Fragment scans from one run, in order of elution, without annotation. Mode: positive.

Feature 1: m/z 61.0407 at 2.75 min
m/z,rel_int
61.0407,1.000
59.0615,0.006

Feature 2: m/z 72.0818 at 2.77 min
m/z,rel_int
72.0818,1.000
55.0553,0.413
56.0504,0.331
57.0582,0.101
57.0345,0.070
58.0298,0.064
68.2928,0.041

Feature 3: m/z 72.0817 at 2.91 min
m/z,rel_int
72.0818,1.000
55.0553,0.379
70.0662,0.282
57.0584,0.166
56.0506,0.027
53.0396,0.021
65.5306,0.015
50.1833,0.013

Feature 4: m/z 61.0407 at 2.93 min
m/z,rel_int
61.0408,1.000
59.0616,0.009

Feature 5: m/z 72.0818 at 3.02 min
m/z,rel_int
72.0819,1.000
55.0553,0.396
56.0506,0.257
57.0347,0.110
57.0583,0.077
58.2365,0.050
57.0709,0.049
64.4367,0.040

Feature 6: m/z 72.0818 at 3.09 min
m/z,rel_int
72.0818,1.000
55.0553,0.452
70.0662,0.246
57.0585,0.208
56.0507,0.030
70.3579,0.018
64.0573,0.016
56.4721,0.014
55.8514,0.014

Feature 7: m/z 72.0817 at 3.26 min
m/z,rel_int
72.0818,1.000
55.0553,0.484
56.0506,0.482
57.0344,0.120
57.0585,0.114
57.0710,0.098
58.0298,0.070
61.5757,0.063
69.4539,0.063
56.8313,0.060
55.4964,0.053

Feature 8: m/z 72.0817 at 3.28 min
m/z,rel_int
72.0818,1.000
55.0554,0.461
70.0662,0.253
57.0584,0.176
56.0504,0.027
53.0398,0.023
58.3816,0.019

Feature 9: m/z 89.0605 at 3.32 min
m/z,rel_int
70.0663,1.000
72.0818,0.799
89.0606,0.085
71.0694,0.056
85.0567,0.049

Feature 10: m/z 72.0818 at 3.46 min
m/z,rel_int
72.0818,1.000
55.0553,0.427
70.0662,0.207
57.0584,0.170
56.0507,0.064
62.7198,0.019
55.0190,0.019
54.3812,0.015

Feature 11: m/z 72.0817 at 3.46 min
m/z,rel_int
72.0818,1.000
56.0506,0.661
55.0552,0.456
57.0584,0.135
58.0297,0.129
56.0586,0.083
57.0709,0.077
57.0346,0.076
57.9051,0.071
67.1110,0.062

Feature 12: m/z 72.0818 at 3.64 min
m/z,rel_int
72.0818,1.000
55.0553,0.368
70.0661,0.198
57.0584,0.166
56.0505,0.029
55.8821,0.017
65.9005,0.017
60.2484,0.016
51.4014,0.016
69.2532,0.015
51.9208,0.013

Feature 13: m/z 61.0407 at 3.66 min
m/z,rel_int
61.0407,1.000
59.0614,0.008

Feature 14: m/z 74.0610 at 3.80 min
m/z,rel_int
74.0610,1.000
72.0818,0.340
56.0504,0.126
55.0552,0.125
58.0297,0.034
57.0711,0.031
57.0346,0.025
57.0584,0.022
65.9857,0.021
54.3196,0.019
65.3296,0.019

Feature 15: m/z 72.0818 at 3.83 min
m/z,rel_int
72.0818,1.000
55.0554,0.367
70.0662,0.205
57.0584,0.186
56.0505,0.076
55.0191,0.019
64.5403,0.018
65.4997,0.018
52.8013,0.017
59.4105,0.016
56.9180,0.015

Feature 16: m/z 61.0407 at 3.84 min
m/z,rel_int
61.0407,1.000
59.0614,0.014

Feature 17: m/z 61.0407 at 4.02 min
m/z,rel_int
61.0407,1.000
59.0613,0.009
58.9845,0.007

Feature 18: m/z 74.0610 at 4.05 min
m/z,rel_int
74.0610,1.000
72.0818,0.242
56.0506,0.159
55.0552,0.120
57.0583,0.083
57.0345,0.028
57.0709,0.026
59.3041,0.022
58.0296,0.022
52.6330,0.021
67.8184,0.019
53.9631,0.017
50.8305,0.016

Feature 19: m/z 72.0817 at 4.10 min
m/z,rel_int
72.0818,1.000
55.0553,0.397
70.0662,0.220
57.0584,0.163
56.0506,0.045

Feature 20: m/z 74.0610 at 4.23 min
m/z,rel_int
74.0610,1.000
72.0818,0.313
56.0507,0.182
55.0552,0.106
57.0709,0.048
57.0585,0.034
57.0346,0.027
58.0298,0.021
69.3428,0.018
65.6502,0.017
69.9281,0.017

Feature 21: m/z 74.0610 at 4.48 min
m/z,rel_int
74.0611,1.000
72.0819,0.253
55.0552,0.129
56.0505,0.119
57.0345,0.032
57.0581,0.031
57.0709,0.026
72.3879,0.023
53.9346,0.018
58.0300,0.017
51.3929,0.017
51.8121,0.016
50.3110,0.015

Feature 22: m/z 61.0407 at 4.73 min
m/z,rel_int
61.0407,1.000
59.0614,0.010
53.9301,0.006

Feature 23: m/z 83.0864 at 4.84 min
m/z,rel_int
55.0553,1.000
56.0506,0.321
83.0862,0.162
53.0033,0.027
78.9783,0.020

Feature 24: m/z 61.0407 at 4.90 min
m/z,rel_int
61.0407,1.000
59.0614,0.011

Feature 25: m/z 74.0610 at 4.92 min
m/z,rel_int
74.0611,1.000
72.0819,0.226
56.0506,0.126
55.0553,0.095
57.0584,0.034
57.0346,0.030
58.0299,0.030
57.0710,0.028
65.8029,0.018
57.7176,0.017

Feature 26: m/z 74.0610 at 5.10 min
m/z,rel_int
74.0611,1.000
72.0818,0.286
56.0505,0.171
55.0552,0.152
57.0583,0.041
57.0345,0.034
58.0298,0.033
65.8479,0.024
57.0709,0.023
59.9994,0.021

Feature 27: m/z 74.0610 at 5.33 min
m/z,rel_int
74.0611,1.000
72.0817,0.259
56.0505,0.151
55.0553,0.120
57.0583,0.078
57.0344,0.028
57.0710,0.021
57.5821,0.019
55.7489,0.018
58.0300,0.017
51.6135,0.016
50.2061,0.015

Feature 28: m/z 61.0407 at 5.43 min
m/z,rel_int
61.0407,1.000
59.0616,0.028

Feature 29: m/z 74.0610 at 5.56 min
m/z,rel_int
74.0610,1.000
72.0818,0.240
56.0506,0.155
55.0553,0.133
57.0710,0.042
57.0585,0.037
58.0299,0.030
57.0345,0.026
68.8393,0.019
54.0253,0.017

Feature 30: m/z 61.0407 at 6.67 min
m/z,rel_int
61.0407,1.000
59.0615,0.105
53.4446,0.012
56.7030,0.012

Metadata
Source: Homo sapiens
Acquired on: Q Exactive
Material: cultured cells
Title: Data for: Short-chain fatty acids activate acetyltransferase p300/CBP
